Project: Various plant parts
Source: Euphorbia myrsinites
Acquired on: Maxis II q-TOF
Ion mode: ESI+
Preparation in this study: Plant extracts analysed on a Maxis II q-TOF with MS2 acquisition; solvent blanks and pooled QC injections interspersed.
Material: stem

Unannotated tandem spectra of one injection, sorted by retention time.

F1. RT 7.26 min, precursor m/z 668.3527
mz=173.0985 | height=10; mz=223.1505 | height=10; mz=247.1483 | height=10; mz=251.1454 | height=11; mz=263.1446 | height=28; mz=265.1607 | height=31; mz=283.1696 | height=10; mz=293.1555 | height=100; mz=294.1585 | height=18; mz=311.1670 | height=26; mz=381.2075 | height=38; mz=415.1905 | height=13; mz=441.2292 | height=11; mz=529.2799 | height=16

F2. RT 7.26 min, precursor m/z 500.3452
mz=151.1125 | height=19; mz=185.0968 | height=28; mz=215.1089 | height=24; mz=237.1291 | height=16; mz=249.1654 | height=16; mz=267.1758 | height=50; mz=268.1805 | height=14; mz=269.1907 | height=33; mz=279.1757 | height=94; mz=280.1797 | height=18; mz=297.1866 | height=100; mz=298.1911 | height=26; mz=315.1959 | height=16; mz=483.3102 | height=20

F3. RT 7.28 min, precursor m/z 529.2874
mz=173.0959 | height=23; mz=181.1009 | height=19; mz=223.1187 | height=21; mz=223.1501 | height=21; mz=251.1452 | height=21; mz=263.1418 | height=39; mz=265.1602 | height=69; mz=275.1415 | height=25; mz=283.1693 | height=49; mz=293.1562 | height=100; mz=295.1700 | height=48; mz=311.1660 | height=43; mz=381.2074 | height=33; mz=441.2325 | height=17

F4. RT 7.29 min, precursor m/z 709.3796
mz=95.0933 | height=20; mz=226.9578 | height=20; mz=251.1415 | height=23; mz=263.1440 | height=52; mz=265.1629 | height=31; mz=279.1411 | height=27; mz=281.1584 | height=27; mz=293.1585 | height=100; mz=311.1630 | height=28; mz=335.1574 | height=25; mz=381.2046 | height=26; mz=385.2245 | height=20; mz=397.2027 | height=24; mz=546.2817 | height=22

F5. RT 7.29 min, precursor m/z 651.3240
mz=105.0325 | height=11; mz=173.0963 | height=10; mz=223.1509 | height=11; mz=235.1493 | height=12; mz=247.1490 | height=9; mz=251.1438 | height=19; mz=263.1446 | height=40; mz=265.1595 | height=41; mz=281.1518 | height=12; mz=283.1688 | height=18; mz=293.1557 | height=100; mz=294.1573 | height=22; mz=311.1657 | height=26; mz=381.2063 | height=16

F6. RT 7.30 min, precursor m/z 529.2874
mz=173.0978 | height=33; mz=221.1353 | height=20; mz=223.1121 | height=22; mz=223.1502 | height=23; mz=251.1452 | height=21; mz=263.1443 | height=46; mz=265.1606 | height=63; mz=283.1679 | height=43; mz=293.1548 | height=100; mz=294.1603 | height=22; mz=295.1698 | height=29; mz=311.1665 | height=54; mz=381.2063 | height=33; mz=441.2278 | height=21

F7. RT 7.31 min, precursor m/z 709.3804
mz=88.0781 | height=17; mz=102.0936 | height=19; mz=226.9549 | height=22; mz=263.1401 | height=19; mz=265.1554 | height=39; mz=283.1621 | height=19; mz=293.1593 | height=100; mz=311.1729 | height=19; mz=351.2043 | height=18; mz=361.1594 | height=23; mz=381.2065 | height=92; mz=397.1998 | height=24; mz=469.2575 | height=20; mz=506.2918 | height=21

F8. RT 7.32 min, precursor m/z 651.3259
mz=105.0330 | height=11; mz=173.0988 | height=12; mz=223.1481 | height=17; mz=235.1511 | height=15; mz=251.1448 | height=20; mz=263.1448 | height=47; mz=265.1595 | height=45; mz=281.1541 | height=12; mz=283.1695 | height=17; mz=293.1541 | height=100; mz=294.1586 | height=26; mz=311.1653 | height=30; mz=381.2070 | height=31; mz=415.1886 | height=13

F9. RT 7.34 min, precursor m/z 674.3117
mz=173.0980 | height=10; mz=221.1341 | height=11; mz=235.1496 | height=12; mz=263.1438 | height=41; mz=264.1505 | height=14; mz=265.1582 | height=15; mz=293.1565 | height=34; mz=294.1573 | height=12; mz=311.1658 | height=10; mz=491.2412 | height=25; mz=551.2637 | height=24; mz=585.2484 | height=15; mz=613.2751 | height=100; mz=614.2805 | height=55

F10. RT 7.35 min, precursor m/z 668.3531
mz=173.0975 | height=12; mz=235.1496 | height=11; mz=251.1443 | height=16; mz=263.1447 | height=34; mz=265.1605 | height=39; mz=283.1714 | height=15; mz=293.1555 | height=100; mz=294.1585 | height=22; mz=311.1657 | height=29; mz=381.2073 | height=40; mz=382.2104 | height=11; mz=415.1912 | height=17; mz=441.2281 | height=14; mz=529.2791 | height=16

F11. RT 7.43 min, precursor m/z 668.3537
mz=235.1501 | height=11; mz=251.1453 | height=15; mz=263.1454 | height=33; mz=265.1608 | height=37; mz=275.1460 | height=11; mz=283.1711 | height=14; mz=293.1560 | height=100; mz=294.1589 | height=23; mz=311.1664 | height=33; mz=381.2076 | height=42; mz=382.2103 | height=12; mz=415.1917 | height=17; mz=441.2274 | height=13; mz=529.2803 | height=17

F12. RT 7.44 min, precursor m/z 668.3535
mz=173.0978 | height=11; mz=223.1502 | height=11; mz=235.1505 | height=11; mz=251.1462 | height=16; mz=263.1457 | height=34; mz=265.1617 | height=38; mz=283.1720 | height=14; mz=293.1566 | height=100; mz=294.1599 | height=22; mz=311.1666 | height=30; mz=381.2083 | height=43; mz=415.1917 | height=17; mz=441.2284 | height=13; mz=529.2790 | height=16

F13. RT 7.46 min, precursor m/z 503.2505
mz=105.0346 | height=30; mz=223.1512 | height=10; mz=235.1521 | height=14; mz=251.1450 | height=19; mz=263.1454 | height=17; mz=265.1609 | height=35; mz=275.1490 | height=9; mz=293.1554 | height=100; mz=294.1568 | height=30; mz=297.1787 | height=12; mz=311.1637 | height=18; mz=337.1762 | height=10; mz=381.2094 | height=23; mz=415.1901 | height=16

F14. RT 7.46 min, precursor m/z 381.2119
mz=194.1243 | height=27; mz=205.0850 | height=10; mz=212.1249 | height=14; mz=212.1411 | height=14; mz=221.1335 | height=13; mz=223.1514 | height=11; mz=235.1501 | height=48; mz=236.1523 | height=25; mz=251.1424 | height=12; mz=263.1473 | height=100; mz=264.1503 | height=15; mz=265.1571 | height=16; mz=293.1560 | height=95; mz=311.1685 | height=13

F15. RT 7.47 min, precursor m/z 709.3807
mz=135.0856 | height=16; mz=209.0994 | height=15; mz=223.1488 | height=19; mz=235.1465 | height=26; mz=263.1472 | height=38; mz=265.1587 | height=59; mz=283.1673 | height=17; mz=293.1524 | height=100; mz=294.1599 | height=25; mz=311.1631 | height=19; mz=381.2047 | height=47; mz=415.2005 | height=18; mz=503.2641 | height=21; mz=529.2849 | height=18

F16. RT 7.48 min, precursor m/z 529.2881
mz=173.0969 | height=28; mz=221.1338 | height=16; mz=223.1135 | height=18; mz=223.1493 | height=23; mz=251.1436 | height=22; mz=263.1431 | height=41; mz=265.1599 | height=62; mz=281.1526 | height=16; mz=283.1695 | height=43; mz=293.1541 | height=100; mz=294.1593 | height=19; mz=311.1646 | height=52; mz=381.2048 | height=37; mz=441.2279 | height=16

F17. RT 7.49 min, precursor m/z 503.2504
mz=105.0338 | height=21; mz=181.1051 | height=8; mz=235.1502 | height=12; mz=251.1443 | height=23; mz=263.1439 | height=23; mz=264.1497 | height=8; mz=265.1584 | height=25; mz=275.1458 | height=10; mz=293.1541 | height=100; mz=294.1565 | height=20; mz=295.1715 | height=10; mz=311.1607 | height=14; mz=381.2075 | height=18; mz=415.1924 | height=11

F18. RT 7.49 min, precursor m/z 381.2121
mz=233.1382 | height=10; mz=235.1492 | height=54; mz=236.1549 | height=9; mz=247.1486 | height=11; mz=251.1418 | height=9; mz=263.1432 | height=100; mz=264.1510 | height=28; mz=265.1501 | height=19; mz=265.1591 | height=21; mz=268.9185 | height=9; mz=281.1537 | height=9; mz=293.1554 | height=73; mz=294.1566 | height=17; mz=381.2089 | height=15

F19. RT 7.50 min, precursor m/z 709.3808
mz=235.1578 | height=16; mz=251.1499 | height=32; mz=263.1481 | height=50; mz=265.1530 | height=32; mz=283.1819 | height=17; mz=293.1562 | height=100; mz=294.1547 | height=14; mz=311.1593 | height=26; mz=311.1896 | height=28; mz=381.2047 | height=68; mz=415.1923 | height=18; mz=441.2266 | height=36; mz=503.2314 | height=15; mz=529.2661 | height=25

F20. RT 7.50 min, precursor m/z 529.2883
mz=173.0970 | height=28; mz=223.1498 | height=22; mz=251.1447 | height=21; mz=263.1441 | height=40; mz=265.1596 | height=55; mz=266.1639 | height=12; mz=275.1453 | height=14; mz=281.1544 | height=21; mz=283.1700 | height=40; mz=293.1545 | height=100; mz=294.1591 | height=19; mz=311.1660 | height=48; mz=381.2090 | height=34; mz=441.2276 | height=14

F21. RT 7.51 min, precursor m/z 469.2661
mz=235.1476 | height=15; mz=247.1500 | height=16; mz=249.1248 | height=10; mz=251.1482 | height=12; mz=263.1451 | height=48; mz=265.1627 | height=20; mz=275.1516 | height=11; mz=281.1536 | height=12; mz=281.1965 | height=16; mz=293.1556 | height=100; mz=294.1572 | height=20; mz=311.1657 | height=29; mz=381.2026 | height=26; mz=382.2141 | height=14

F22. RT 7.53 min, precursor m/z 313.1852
mz=123.0814 | height=7; mz=145.1017 | height=5; mz=156.1002 | height=4; mz=191.1079 | height=5; mz=197.1336 | height=6; mz=207.1213 | height=6; mz=211.1130 | height=4; mz=225.1283 | height=5; mz=253.1316 | height=4; mz=267.1798 | height=8; mz=277.1608 | height=8; mz=295.1700 | height=19; mz=296.1801 | height=4; mz=313.1819 | height=100

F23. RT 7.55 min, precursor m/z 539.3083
mz=149.0957 | height=6; mz=211.1175 | height=7; mz=225.1318 | height=7; mz=237.1253 | height=5; mz=249.1659 | height=6; mz=251.1429 | height=10; mz=267.1766 | height=13; mz=277.1583 | height=7; mz=289.1910 | height=8; mz=295.1710 | height=39; mz=296.1753 | height=7; mz=313.1817 | height=100; mz=314.1826 | height=22; mz=539.3025 | height=27

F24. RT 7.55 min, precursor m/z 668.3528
mz=105.0348 | height=11; mz=173.0993 | height=17; mz=235.1512 | height=11; mz=247.1513 | height=11; mz=251.1436 | height=15; mz=263.1453 | height=32; mz=265.1612 | height=39; mz=283.1710 | height=13; mz=293.1559 | height=100; mz=294.1603 | height=26; mz=311.1655 | height=27; mz=381.2076 | height=37; mz=415.1918 | height=16; mz=529.2800 | height=14

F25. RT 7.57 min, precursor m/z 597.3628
mz=81.0677 | height=68; mz=105.0315 | height=45; mz=107.0537 | height=30; mz=149.0975 | height=42; mz=184.1371 | height=33; mz=208.1312 | height=48; mz=245.1611 | height=44; mz=265.1599 | height=76; mz=293.1511 | height=33; mz=295.1732 | height=67; mz=478.8875 | height=35; mz=524.2323 | height=33; mz=537.2562 | height=44; mz=538.2421 | height=100

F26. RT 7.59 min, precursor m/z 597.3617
mz=107.0503 | height=83; mz=147.0905 | height=32; mz=149.0981 | height=71; mz=195.1216 | height=36; mz=263.1416 | height=57; mz=265.1611 | height=90; mz=293.1541 | height=90; mz=295.1720 | height=45; mz=311.1717 | height=100; mz=313.1785 | height=33; mz=339.1815 | height=35; mz=537.2620 | height=36; mz=538.2567 | height=83; mz=545.3736 | height=31

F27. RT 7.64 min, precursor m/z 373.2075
mz=123.0820 | height=9; mz=133.1014 | height=6; mz=149.1008 | height=10; mz=189.1284 | height=7; mz=199.1161 | height=10; mz=217.1243 | height=31; mz=225.1306 | height=6; mz=253.1194 | height=6; mz=277.1662 | height=6; mz=295.1711 | height=38; mz=296.1752 | height=8; mz=313.1816 | height=100; mz=314.1837 | height=14; mz=355.1893 | height=7

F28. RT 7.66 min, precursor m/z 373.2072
mz=149.0985 | height=4; mz=163.1128 | height=5; mz=173.0988 | height=5; mz=189.1298 | height=6; mz=199.1145 | height=10; mz=217.1246 | height=26; mz=218.1292 | height=6; mz=253.1230 | height=6; mz=267.1783 | height=7; mz=295.1737 | height=32; mz=313.1819 | height=100; mz=313.2319 | height=5; mz=314.1852 | height=25; mz=355.1927 | height=5

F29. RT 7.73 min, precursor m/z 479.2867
mz=121.1008 | height=9; mz=149.0988 | height=19; mz=211.1169 | height=9; mz=225.1260 | height=8; mz=253.1255 | height=9; mz=255.1404 | height=14; mz=267.1766 | height=44; mz=268.1785 | height=9; mz=285.1855 | height=20; mz=295.1709 | height=100; mz=296.1780 | height=22; mz=313.1822 | height=92; mz=314.1833 | height=16; mz=461.2652 | height=18

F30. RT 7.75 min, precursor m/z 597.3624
mz=83.0477 | height=20; mz=105.0345 | height=44; mz=107.0484 | height=99; mz=189.0990 | height=26; mz=237.1661 | height=27; mz=238.1084 | height=39; mz=295.1673 | height=100; mz=310.1879 | height=18; mz=311.1678 | height=41; mz=313.1884 | height=39; mz=314.1901 | height=22; mz=366.2113 | height=19; mz=537.2444 | height=55; mz=538.2397 | height=29

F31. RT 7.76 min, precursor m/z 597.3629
mz=107.0510 | height=40; mz=159.0887 | height=26; mz=195.1210 | height=22; mz=225.1307 | height=25; mz=254.1582 | height=21; mz=264.1486 | height=27; mz=269.1572 | height=21; mz=293.1577 | height=23; mz=294.1551 | height=22; mz=295.1732 | height=72; mz=313.1778 | height=100; mz=314.1791 | height=24; mz=408.2315 | height=27; mz=537.2466 | height=36

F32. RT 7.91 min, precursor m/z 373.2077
mz=109.1020 | height=6; mz=189.1302 | height=8; mz=199.1132 | height=13; mz=217.1233 | height=29; mz=253.1204 | height=5; mz=265.2542 | height=11; mz=267.1761 | height=10; mz=277.1589 | height=6; mz=295.1708 | height=33; mz=296.1740 | height=6; mz=313.1819 | height=100; mz=314.1857 | height=21; mz=339.2898 | height=9; mz=355.1865 | height=10

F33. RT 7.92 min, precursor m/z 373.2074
mz=123.0451 | height=5; mz=133.1023 | height=5; mz=217.1232 | height=29; mz=218.1279 | height=8; mz=253.1242 | height=6; mz=265.2571 | height=15; mz=267.1750 | height=5; mz=277.1610 | height=8; mz=295.1708 | height=33; mz=296.1735 | height=7; mz=313.1806 | height=100; mz=314.1862 | height=15; mz=339.2900 | height=9; mz=355.1951 | height=6

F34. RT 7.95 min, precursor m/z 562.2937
mz=201.0547 | height=3; mz=307.1733 | height=3; mz=313.1820 | height=4; mz=335.1623 | height=55; mz=336.1643 | height=11; mz=353.1743 | height=3; mz=395.1829 | height=100; mz=396.1848 | height=22; mz=397.1890 | height=4; mz=501.2605 | height=17; mz=502.2616 | height=4; mz=503.2764 | height=3

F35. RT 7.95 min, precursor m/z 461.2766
mz=93.0671 | height=3; mz=107.0491 | height=65; mz=108.0520 | height=8; mz=121.1014 | height=6; mz=149.0969 | height=100; mz=150.1008 | height=11; mz=295.1664 | height=5; mz=459.3066 | height=10; mz=461.2710 | height=10

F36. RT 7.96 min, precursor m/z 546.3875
mz=175.0772 | height=12; mz=211.1134 | height=10; mz=225.1336 | height=9; mz=227.1084 | height=10; mz=231.1025 | height=21; mz=237.1329 | height=14; mz=265.1583 | height=8; mz=267.1765 | height=46; mz=277.1591 | height=12; mz=285.1868 | height=18; mz=295.1708 | height=100; mz=296.1742 | height=27; mz=313.1808 | height=69; mz=314.1834 | height=19

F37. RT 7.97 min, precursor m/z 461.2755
mz=79.0524 | height=3; mz=107.0491 | height=61; mz=108.0521 | height=3; mz=121.1014 | height=6; mz=149.0970 | height=100; mz=150.1011 | height=11; mz=295.1716 | height=6; mz=459.3073 | height=11

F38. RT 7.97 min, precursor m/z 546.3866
mz=175.0770 | height=13; mz=211.1152 | height=14; mz=225.1289 | height=10; mz=231.1013 | height=19; mz=237.1278 | height=14; mz=249.1695 | height=12; mz=267.1759 | height=34; mz=277.1609 | height=12; mz=283.1683 | height=11; mz=285.1847 | height=12; mz=295.1690 | height=100; mz=296.1745 | height=23; mz=313.1809 | height=58; mz=314.1815 | height=14

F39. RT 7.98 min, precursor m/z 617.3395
mz=151.1125 | height=13; mz=223.1532 | height=12; mz=235.1487 | height=21; mz=251.1466 | height=21; mz=263.1438 | height=45; mz=265.1597 | height=45; mz=275.1444 | height=18; mz=279.1774 | height=37; mz=281.1547 | height=12; mz=293.1558 | height=100; mz=294.1586 | height=23; mz=311.1633 | height=30; mz=353.1793 | height=20; mz=381.2047 | height=14

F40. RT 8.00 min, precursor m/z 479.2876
mz=107.0494 | height=14; mz=149.0975 | height=40; mz=237.1290 | height=16; mz=253.1251 | height=12; mz=255.1396 | height=19; mz=267.1740 | height=33; mz=277.1588 | height=16; mz=285.1855 | height=16; mz=295.1705 | height=85; mz=296.1726 | height=21; mz=313.1805 | height=100; mz=314.1853 | height=22; mz=461.2663 | height=18; mz=479.2829 | height=11

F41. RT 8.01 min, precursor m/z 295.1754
mz=135.0787 | height=16; mz=167.0779 | height=24; mz=193.1016 | height=17; mz=201.0887 | height=17; mz=203.1050 | height=22; mz=211.1153 | height=52; mz=221.1151 | height=22; mz=225.1288 | height=23; mz=239.1099 | height=30; mz=249.1637 | height=23; mz=253.1213 | height=23; mz=267.1753 | height=100; mz=269.1846 | height=22; mz=277.1827 | height=36

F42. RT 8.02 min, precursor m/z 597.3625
mz=171.1485 | height=34; mz=177.1240 | height=45; mz=235.1972 | height=35; mz=244.1648 | height=40; mz=282.1569 | height=30; mz=293.1539 | height=32; mz=297.1842 | height=32; mz=313.1779 | height=69; mz=313.1912 | height=77; mz=313.2625 | height=30; mz=325.2173 | height=36; mz=371.1237 | height=43; mz=478.2217 | height=30; mz=537.2530 | height=100

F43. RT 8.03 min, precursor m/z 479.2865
mz=107.0487 | height=16; mz=149.0978 | height=54; mz=213.1281 | height=11; mz=237.1310 | height=15; mz=255.1379 | height=12; mz=267.1760 | height=32; mz=277.1581 | height=14; mz=285.1838 | height=13; mz=295.1699 | height=100; mz=296.1740 | height=16; mz=297.1854 | height=17; mz=313.1808 | height=88; mz=314.1851 | height=23; mz=461.2702 | height=12

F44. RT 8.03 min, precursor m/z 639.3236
mz=102.0920 | height=24; mz=235.1498 | height=8; mz=263.1461 | height=17; mz=264.1509 | height=3; mz=265.1613 | height=5; mz=293.1535 | height=13; mz=295.1643 | height=3; mz=311.1630 | height=4; mz=312.1726 | height=4; mz=313.1762 | height=3; mz=523.2367 | height=3; mz=579.2960 | height=40; mz=580.3010 | height=17; mz=639.3148 | height=100

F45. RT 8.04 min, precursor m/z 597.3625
mz=88.9651 | height=24; mz=151.1178 | height=27; mz=253.1196 | height=31; mz=263.1471 | height=50; mz=267.1787 | height=22; mz=295.1668 | height=40; mz=301.2873 | height=25; mz=313.1782 | height=21; mz=336.1783 | height=23; mz=392.2379 | height=30; mz=393.2109 | height=22; mz=397.1696 | height=45; mz=537.2539 | height=100; mz=597.3561 | height=64

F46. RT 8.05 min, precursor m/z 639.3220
mz=102.0915 | height=14; mz=221.1330 | height=4; mz=235.1486 | height=3; mz=263.1481 | height=10; mz=264.1468 | height=3; mz=265.1653 | height=5; mz=293.1552 | height=16; mz=294.1686 | height=4; mz=311.1671 | height=6; mz=519.2615 | height=2; mz=523.2321 | height=4; mz=579.2941 | height=41; mz=580.2926 | height=16; mz=639.3162 | height=100

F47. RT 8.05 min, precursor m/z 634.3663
mz=173.1002 | height=10; mz=235.1517 | height=14; mz=251.1460 | height=16; mz=263.1450 | height=37; mz=265.1611 | height=38; mz=281.1579 | height=10; mz=283.1710 | height=14; mz=293.1559 | height=100; mz=294.1584 | height=21; mz=311.1657 | height=28; mz=353.1772 | height=25; mz=381.2077 | height=26; mz=409.2412 | height=11; mz=441.2283 | height=10

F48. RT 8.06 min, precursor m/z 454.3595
mz=133.0874 | height=6; mz=135.1188 | height=3; mz=151.0967 | height=3; mz=163.1478 | height=4; mz=177.1690 | height=4; mz=239.1510 | height=7; mz=259.2453 | height=100; mz=260.2480 | height=19; mz=331.2639 | height=5; mz=437.3280 | height=19; mz=438.3295 | height=7; mz=454.3527 | height=5

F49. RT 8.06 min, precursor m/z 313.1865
mz=123.0823 | height=10; mz=163.1146 | height=6; mz=171.0826 | height=5; mz=197.1337 | height=4; mz=207.1200 | height=9; mz=211.1139 | height=5; mz=217.1234 | height=5; mz=225.1292 | height=8; mz=253.1255 | height=5; mz=267.1773 | height=11; mz=285.1863 | height=5; mz=295.1718 | height=18; mz=296.1736 | height=5; mz=313.1824 | height=100

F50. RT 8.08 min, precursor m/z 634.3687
mz=173.0984 | height=13; mz=235.1503 | height=14; mz=251.1458 | height=20; mz=263.1460 | height=45; mz=265.1622 | height=38; mz=283.1731 | height=14; mz=293.1567 | height=100; mz=294.1589 | height=27; mz=311.1676 | height=47; mz=353.1772 | height=25; mz=381.2097 | height=24; mz=409.2415 | height=16; mz=441.2293 | height=13; mz=557.3171 | height=13

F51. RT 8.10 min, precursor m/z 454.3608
mz=133.0878 | height=7; mz=177.1664 | height=4; mz=239.1511 | height=6; mz=259.2444 | height=100; mz=260.2473 | height=23; mz=331.2632 | height=7; mz=332.2673 | height=2; mz=437.3281 | height=22; mz=438.3286 | height=7

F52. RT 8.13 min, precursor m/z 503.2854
mz=107.0503 | height=11; mz=149.0963 | height=39; mz=230.1277 | height=7; mz=249.1606 | height=6; mz=269.1913 | height=8; mz=270.2000 | height=9; mz=277.1619 | height=6; mz=297.1879 | height=8; mz=298.1908 | height=11; mz=313.1691 | height=5; mz=337.1796 | height=100; mz=338.1845 | height=19; mz=339.1871 | height=5; mz=355.1878 | height=7

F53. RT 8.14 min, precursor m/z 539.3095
mz=107.0494 | height=6; mz=149.0973 | height=13; mz=207.1205 | height=3; mz=225.1298 | height=4; mz=249.1667 | height=4; mz=251.1454 | height=7; mz=267.1771 | height=9; mz=277.1609 | height=6; mz=295.1719 | height=26; mz=296.1755 | height=5; mz=313.1829 | height=100; mz=314.1860 | height=25; mz=355.1920 | height=5; mz=539.3021 | height=27

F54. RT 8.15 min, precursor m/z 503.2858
mz=107.0494 | height=11; mz=149.0972 | height=35; mz=150.1005 | height=4; mz=209.1275 | height=3; mz=223.1532 | height=3; mz=270.1967 | height=7; mz=277.1609 | height=4; mz=280.1813 | height=5; mz=297.1849 | height=4; mz=298.1940 | height=4; mz=337.1791 | height=100; mz=338.1809 | height=18; mz=355.1894 | height=5; mz=443.2714 | height=4

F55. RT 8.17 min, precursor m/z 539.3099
mz=107.0500 | height=6; mz=149.0970 | height=12; mz=225.1297 | height=4; mz=249.1654 | height=5; mz=251.1456 | height=7; mz=253.1246 | height=4; mz=267.1771 | height=10; mz=277.1606 | height=6; mz=295.1714 | height=25; mz=296.1749 | height=5; mz=313.1828 | height=100; mz=314.1856 | height=25; mz=355.1924 | height=5; mz=539.3023 | height=31

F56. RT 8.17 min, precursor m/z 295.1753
mz=90.9775 | height=26; mz=171.1172 | height=38; mz=173.0987 | height=44; mz=199.1066 | height=22; mz=211.1156 | height=48; mz=212.1259 | height=22; mz=221.1298 | height=30; mz=223.1131 | height=22; mz=223.1517 | height=41; mz=225.1319 | height=36; mz=241.1232 | height=25; mz=253.1238 | height=31; mz=267.1809 | height=100; mz=268.1871 | height=29

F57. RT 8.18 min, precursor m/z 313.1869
mz=123.0459 | height=20; mz=123.0814 | height=45; mz=163.1125 | height=25; mz=171.0827 | height=27; mz=191.1087 | height=23; mz=197.1355 | height=24; mz=207.1195 | height=38; mz=211.1135 | height=22; mz=225.1306 | height=46; mz=253.1244 | height=23; mz=267.1765 | height=49; mz=277.1607 | height=23; mz=285.1868 | height=20; mz=295.1714 | height=100

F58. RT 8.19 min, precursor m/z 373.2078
mz=123.0466 | height=5; mz=123.0803 | height=5; mz=149.0974 | height=5; mz=189.1280 | height=5; mz=199.1139 | height=12; mz=217.1251 | height=31; mz=253.1230 | height=7; mz=267.1747 | height=7; mz=277.1602 | height=5; mz=295.1706 | height=32; mz=296.1736 | height=10; mz=313.1819 | height=100; mz=314.1838 | height=23; mz=355.1921 | height=11

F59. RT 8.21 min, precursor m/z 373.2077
mz=123.0805 | height=8; mz=133.1010 | height=5; mz=189.1289 | height=6; mz=199.1143 | height=15; mz=217.1244 | height=39; mz=218.1254 | height=7; mz=253.1270 | height=6; mz=267.1745 | height=10; mz=285.1874 | height=4; mz=295.1701 | height=41; mz=296.1760 | height=9; mz=313.1819 | height=100; mz=314.1844 | height=23; mz=355.1888 | height=7

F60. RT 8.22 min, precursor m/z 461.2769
mz=107.0489 | height=35; mz=149.0975 | height=100; mz=150.1004 | height=11; mz=151.1062 | height=2; mz=295.1691 | height=2; mz=459.3110 | height=6

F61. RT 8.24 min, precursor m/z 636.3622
mz=151.1134 | height=20; mz=223.1131 | height=7; mz=233.1346 | height=7; mz=247.1499 | height=11; mz=251.1432 | height=7; mz=265.1600 | height=25; mz=275.1457 | height=10; mz=283.1713 | height=18; mz=293.1546 | height=43; mz=294.1585 | height=8; mz=311.1655 | height=100; mz=312.1685 | height=21; mz=329.1742 | height=14; mz=433.2009 | height=15

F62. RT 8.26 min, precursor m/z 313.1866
mz=123.0446 | height=29; mz=123.0811 | height=44; mz=163.1119 | height=32; mz=171.0812 | height=33; mz=207.1183 | height=37; mz=211.1110 | height=25; mz=217.1237 | height=26; mz=225.1277 | height=41; mz=253.1241 | height=40; mz=267.1740 | height=51; mz=277.1612 | height=27; mz=285.1863 | height=30; mz=295.1705 | height=100; mz=296.1736 | height=27

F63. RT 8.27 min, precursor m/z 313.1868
mz=123.0805 | height=42; mz=163.1120 | height=21; mz=171.0799 | height=25; mz=191.1081 | height=39; mz=207.1183 | height=36; mz=211.1129 | height=28; mz=217.1243 | height=20; mz=225.1287 | height=31; mz=253.1226 | height=24; mz=267.1754 | height=41; mz=277.1594 | height=29; mz=285.1866 | height=25; mz=295.1700 | height=100; mz=296.1729 | height=20

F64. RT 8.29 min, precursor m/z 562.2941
mz=189.0915 | height=3; mz=201.0535 | height=4; mz=279.1776 | height=3; mz=307.1699 | height=4; mz=335.1629 | height=53; mz=336.1652 | height=10; mz=337.1801 | height=8; mz=395.1835 | height=100; mz=396.1858 | height=25; mz=397.1872 | height=5; mz=501.2588 | height=15; mz=502.2635 | height=6; mz=503.2759 | height=13; mz=504.2747 | height=3

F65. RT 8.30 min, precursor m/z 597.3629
mz=105.0678 | height=21; mz=135.1122 | height=30; mz=222.7831 | height=25; mz=244.7205 | height=22; mz=245.1484 | height=24; mz=277.1676 | height=25; mz=290.1784 | height=21; mz=295.1603 | height=29; mz=313.1866 | height=28; mz=352.1831 | height=32; mz=501.2751 | height=22; mz=537.2311 | height=33; mz=538.2550 | height=25; mz=597.3541 | height=100

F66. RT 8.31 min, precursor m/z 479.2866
mz=107.0496 | height=22; mz=149.0968 | height=45; mz=213.1266 | height=11; mz=255.1412 | height=15; mz=267.1753 | height=23; mz=277.1630 | height=12; mz=285.1859 | height=12; mz=295.1703 | height=85; mz=296.1729 | height=17; mz=297.1859 | height=25; mz=313.1805 | height=100; mz=314.1848 | height=22; mz=315.1967 | height=21; mz=461.2690 | height=13

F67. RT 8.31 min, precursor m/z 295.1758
mz=135.0790 | height=19; mz=159.0794 | height=36; mz=161.0978 | height=27; mz=171.0794 | height=19; mz=199.1076 | height=20; mz=207.1201 | height=25; mz=211.1118 | height=44; mz=211.1509 | height=25; mz=223.1130 | height=31; mz=223.1474 | height=30; mz=225.1290 | height=37; mz=253.1216 | height=45; mz=267.1744 | height=100; mz=278.1652 | height=23

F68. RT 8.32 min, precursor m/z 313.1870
mz=121.0660 | height=26; mz=123.0441 | height=32; mz=123.0805 | height=41; mz=163.1125 | height=27; mz=171.0812 | height=27; mz=191.1078 | height=24; mz=207.1188 | height=37; mz=211.1130 | height=33; mz=225.1292 | height=45; mz=253.1230 | height=35; mz=267.1745 | height=62; mz=277.1615 | height=24; mz=285.1877 | height=25; mz=295.1705 | height=100

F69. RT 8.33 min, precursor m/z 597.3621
mz=83.0873 | height=33; mz=117.0747 | height=29; mz=137.0916 | height=31; mz=165.1013 | height=33; mz=224.9305 | height=28; mz=277.1531 | height=47; mz=290.1750 | height=50; mz=313.1745 | height=64; mz=334.1677 | height=30; mz=335.1662 | height=37; mz=403.2017 | height=42; mz=537.2418 | height=61; mz=578.7964 | height=30; mz=597.3601 | height=100

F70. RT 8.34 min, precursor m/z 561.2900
mz=201.0539 | height=4; mz=296.1773 | height=4; mz=313.1780 | height=9; mz=314.1871 | height=10; mz=315.1878 | height=7; mz=335.1633 | height=56; mz=336.1635 | height=13; mz=337.1776 | height=23; mz=395.1837 | height=100; mz=396.1873 | height=18; mz=397.1871 | height=5; mz=501.2610 | height=18; mz=503.2747 | height=70; mz=504.2842 | height=8

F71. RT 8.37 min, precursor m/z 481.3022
mz=107.0488 | height=13; mz=149.0966 | height=16; mz=211.1117 | height=12; mz=251.1796 | height=8; mz=255.1367 | height=7; mz=269.1924 | height=11; mz=279.1777 | height=9; mz=295.1673 | height=12; mz=297.1858 | height=41; mz=298.1903 | height=9; mz=313.1794 | height=12; mz=315.1962 | height=32; mz=316.2000 | height=8; mz=481.2951 | height=100

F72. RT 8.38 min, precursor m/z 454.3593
mz=89.0587 | height=3; mz=133.0853 | height=7; mz=135.1158 | height=3; mz=177.1638 | height=9; mz=259.2436 | height=100; mz=260.2452 | height=18; mz=261.2504 | height=3; mz=331.2638 | height=6; mz=435.3646 | height=7; mz=436.3686 | height=4; mz=437.3258 | height=27; mz=438.3309 | height=7

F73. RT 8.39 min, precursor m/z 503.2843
mz=189.0886 | height=4; mz=269.1876 | height=2; mz=270.1952 | height=3; mz=271.1583 | height=3; mz=295.1696 | height=3; mz=297.1841 | height=4; mz=298.1929 | height=7; mz=319.1696 | height=3; mz=337.1782 | height=100; mz=338.1839 | height=23; mz=355.1859 | height=4

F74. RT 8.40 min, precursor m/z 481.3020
mz=107.0499 | height=28; mz=149.0965 | height=30; mz=161.0983 | height=16; mz=173.0986 | height=16; mz=209.1331 | height=18; mz=211.1134 | height=26; mz=237.1283 | height=15; mz=241.1235 | height=15; mz=251.1829 | height=21; mz=269.1932 | height=29; mz=279.1755 | height=18; mz=297.1848 | height=100; mz=298.1897 | height=20; mz=315.1963 | height=79

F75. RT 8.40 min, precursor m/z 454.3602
mz=89.0588 | height=2; mz=133.0869 | height=10; mz=135.1176 | height=4; mz=151.0995 | height=2; mz=177.1642 | height=7; mz=239.1482 | height=2; mz=259.2430 | height=100; mz=260.2469 | height=23; mz=331.2617 | height=8; mz=435.3696 | height=7; mz=436.3709 | height=2; mz=437.3257 | height=19; mz=438.3307 | height=6

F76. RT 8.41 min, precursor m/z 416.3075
mz=153.0560 | height=100; mz=154.0598 | height=11; mz=171.0650 | height=22; mz=172.0680 | height=3; mz=227.1290 | height=89; mz=228.1335 | height=12; mz=283.1915 | height=31; mz=284.1926 | height=4; mz=339.2510 | height=15; mz=340.2582 | height=2; mz=399.2744 | height=7

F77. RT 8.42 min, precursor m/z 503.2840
mz=189.0897 | height=3; mz=229.1221 | height=1; mz=267.1770 | height=2; mz=269.1900 | height=2; mz=270.1954 | height=1; mz=271.1523 | height=2; mz=295.1704 | height=3; mz=297.1845 | height=3; mz=298.1897 | height=3; mz=337.1783 | height=54; mz=338.1811 | height=10; mz=339.1854 | height=1; mz=355.1882 | height=2; mz=503.2770 | height=100

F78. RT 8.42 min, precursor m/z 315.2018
mz=109.1009 | height=15; mz=123.0429 | height=14; mz=123.0814 | height=18; mz=137.0606 | height=16; mz=137.0969 | height=15; mz=159.0819 | height=10; mz=161.0971 | height=11; mz=201.1280 | height=13; mz=203.1460 | height=10; mz=219.1381 | height=16; mz=269.1912 | height=18; mz=279.1768 | height=13; mz=297.1862 | height=100; mz=298.1894 | height=23

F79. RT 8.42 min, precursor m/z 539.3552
mz=211.1091 | height=7; mz=237.1286 | height=7; mz=251.1868 | height=7; mz=253.1237 | height=9; mz=267.1760 | height=9; mz=277.1592 | height=7; mz=279.1760 | height=28; mz=295.1673 | height=18; mz=297.1794 | height=5; mz=313.1806 | height=100; mz=314.1867 | height=19; mz=355.1900 | height=6; mz=357.1691 | height=6; mz=537.5146 | height=12

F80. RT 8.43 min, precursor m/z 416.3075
mz=153.0561 | height=100; mz=154.0577 | height=8; mz=171.0669 | height=27; mz=172.0688 | height=3; mz=227.1299 | height=76; mz=228.1333 | height=10; mz=229.1365 | height=2; mz=269.1409 | height=4; mz=283.1924 | height=30; mz=284.1981 | height=6; mz=339.2538 | height=16; mz=340.2552 | height=4; mz=399.2745 | height=6

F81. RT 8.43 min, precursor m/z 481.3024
mz=107.0496 | height=28; mz=149.0972 | height=34; mz=159.0811 | height=16; mz=161.0983 | height=12; mz=173.0978 | height=15; mz=209.1331 | height=11; mz=211.1121 | height=13; mz=213.1278 | height=14; mz=251.1813 | height=19; mz=269.1906 | height=20; mz=279.1760 | height=23; mz=297.1859 | height=100; mz=298.1895 | height=20; mz=315.1957 | height=73

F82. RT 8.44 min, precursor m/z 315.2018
mz=109.1010 | height=12; mz=123.0452 | height=12; mz=123.0806 | height=14; mz=137.0613 | height=11; mz=137.0968 | height=17; mz=161.0965 | height=11; mz=173.1325 | height=11; mz=201.1294 | height=15; mz=213.1276 | height=10; mz=219.1382 | height=16; mz=269.1905 | height=21; mz=287.1991 | height=13; mz=297.1859 | height=100; mz=298.1905 | height=19

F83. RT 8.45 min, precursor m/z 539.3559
mz=149.1005 | height=9; mz=195.1282 | height=7; mz=225.1277 | height=11; mz=249.1714 | height=7; mz=251.1741 | height=9; mz=253.1247 | height=9; mz=267.1774 | height=18; mz=271.1430 | height=7; mz=277.1676 | height=8; mz=279.1747 | height=93; mz=295.1738 | height=40; mz=313.1787 | height=100; mz=314.1832 | height=33; mz=537.5298 | height=7

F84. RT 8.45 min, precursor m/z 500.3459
mz=151.1121 | height=13; mz=159.0827 | height=21; mz=215.1084 | height=23; mz=223.1509 | height=12; mz=229.1243 | height=32; mz=241.1232 | height=10; mz=251.1819 | height=10; mz=269.1910 | height=53; mz=270.1952 | height=16; mz=279.1780 | height=28; mz=297.1873 | height=95; mz=298.1904 | height=22; mz=315.1975 | height=18; mz=337.1788 | height=100

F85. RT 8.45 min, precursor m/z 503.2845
mz=189.0902 | height=3; mz=229.1248 | height=2; mz=253.1568 | height=2; mz=267.1766 | height=2; mz=269.1907 | height=2; mz=270.1970 | height=2; mz=295.1712 | height=5; mz=297.1893 | height=3; mz=298.1880 | height=2; mz=313.1768 | height=1; mz=337.1786 | height=51; mz=338.1816 | height=14; mz=355.1870 | height=3; mz=503.2769 | height=100

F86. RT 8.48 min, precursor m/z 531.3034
mz=133.1029 | height=17; mz=177.1331 | height=10; mz=225.1301 | height=15; mz=237.1692 | height=16; mz=253.1239 | height=15; mz=253.1580 | height=31; mz=265.1607 | height=25; mz=267.1742 | height=41; mz=277.1614 | height=16; mz=295.1707 | height=100; mz=296.1723 | height=16; mz=313.1802 | height=28; mz=355.1865 | height=15; mz=531.2977 | height=30

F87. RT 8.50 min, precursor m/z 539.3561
mz=107.0490 | height=34; mz=109.0634 | height=13; mz=147.1204 | height=14; mz=237.1321 | height=30; mz=251.1829 | height=16; mz=267.1794 | height=18; mz=269.1866 | height=17; mz=277.1599 | height=15; mz=279.1760 | height=100; mz=280.1777 | height=24; mz=295.1787 | height=18; mz=297.1893 | height=22; mz=313.1830 | height=64; mz=357.1649 | height=14

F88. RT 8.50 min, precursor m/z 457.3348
mz=99.0812 | height=20; mz=102.1199 | height=18; mz=133.0876 | height=17; mz=173.1381 | height=15; mz=235.1478 | height=14; mz=259.2363 | height=69; mz=260.2451 | height=100; mz=261.2540 | height=28; mz=295.1327 | height=20; mz=316.0262 | height=16; mz=367.2498 | height=17; mz=439.3510 | height=43; mz=440.3431 | height=26; mz=441.3780 | height=16

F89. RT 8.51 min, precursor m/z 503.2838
mz=133.1017 | height=5; mz=189.0894 | height=4; mz=237.1693 | height=4; mz=253.1590 | height=3; mz=265.1592 | height=4; mz=267.1750 | height=8; mz=277.1595 | height=2; mz=295.1701 | height=16; mz=296.1723 | height=3; mz=313.1793 | height=5; mz=337.1785 | height=56; mz=338.1827 | height=12; mz=355.1888 | height=3; mz=503.2764 | height=100

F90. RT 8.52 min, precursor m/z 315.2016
mz=109.1010 | height=9; mz=123.0446 | height=12; mz=133.1012 | height=8; mz=135.0809 | height=8; mz=137.0610 | height=14; mz=161.0976 | height=9; mz=201.1281 | height=13; mz=209.1336 | height=8; mz=219.1390 | height=15; mz=269.1901 | height=16; mz=279.1740 | height=9; mz=287.2004 | height=9; mz=297.1856 | height=100; mz=298.1890 | height=26

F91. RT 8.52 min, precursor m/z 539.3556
mz=107.0483 | height=8; mz=149.0977 | height=20; mz=209.1390 | height=8; mz=237.1315 | height=30; mz=238.1397 | height=6; mz=251.1796 | height=14; mz=269.1922 | height=8; mz=279.1740 | height=100; mz=279.2122 | height=9; mz=280.1803 | height=15; mz=297.1848 | height=28; mz=313.1788 | height=30; mz=314.1823 | height=9; mz=523.3003 | height=17
